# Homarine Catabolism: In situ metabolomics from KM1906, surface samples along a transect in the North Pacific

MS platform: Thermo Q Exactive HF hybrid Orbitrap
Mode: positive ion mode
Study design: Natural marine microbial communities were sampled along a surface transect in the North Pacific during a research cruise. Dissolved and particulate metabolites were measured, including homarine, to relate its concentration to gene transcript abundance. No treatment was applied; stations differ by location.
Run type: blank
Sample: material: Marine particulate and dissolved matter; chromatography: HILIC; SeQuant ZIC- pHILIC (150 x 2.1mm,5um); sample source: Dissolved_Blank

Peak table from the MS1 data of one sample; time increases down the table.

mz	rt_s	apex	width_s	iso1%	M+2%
213.093	15	2.0e4	8	-	-
185.117	15	1.9e4	25	-	-
170.154	15	1.8e4	7	-	-
144.102	15	1.6e4	10	-	-
81.045	15	8.2e4	20	-	-
90.111	15	3.2e4	16	-	-
173.117	15	2.2e4	6	-	-
227.388	16	2.4e4	6	-	-
157.097	16	2.1e4	19	-	-
141.113	17	7.0e4	6	-	-
130.065	17	6.5e4	25	-	-
708.511	17	4.0e4	87	-	-
338.056	17	3.2e4	55	-	-
150.091	17	2.7e4	19	-	-
356.279	17	2.5e4	88	-	-
246.243	17	2.1e4	8	-	-
227.212	17	1.5e4	12	-	-
428.276	18	2.8e4	50	-	-
105.045	18	2.8e4	13	-	-
65.027	18	2.0e4	5	-	-
126.066	18	1.8e4	8	-	-
230.916	18	1.7e4	5	-	-
124.076	18	1.6e4	21	-	-
377.244	18	1.5e4	7	-	-
302.305	19	2.5e4	22	-	-
131.162	19	2.0e4	7	-	-
154.086	19	2.0e4	9	-	-
371.327	19	1.9e4	50	-	-
153.127	19	1.8e4	4	-	-
213.064	19	1.5e4	11	-	-
262.238	20	1.9e4	42	-	-
182.118	20	1.8e4	8	-	-
117.102	21	2.8e4	45	-	-
158.093	21	2.0e4	21	-	-
83.086	21	1.5e4	9	-	-
141.113	22	7.4e4	12	-	-
198.128	22	2.6e4	55	-	-
208.154	22	2.2e4	47	-	-
232.011	22	1.6e4	10	-	-
186.953	23	3.2e4	59	-	-
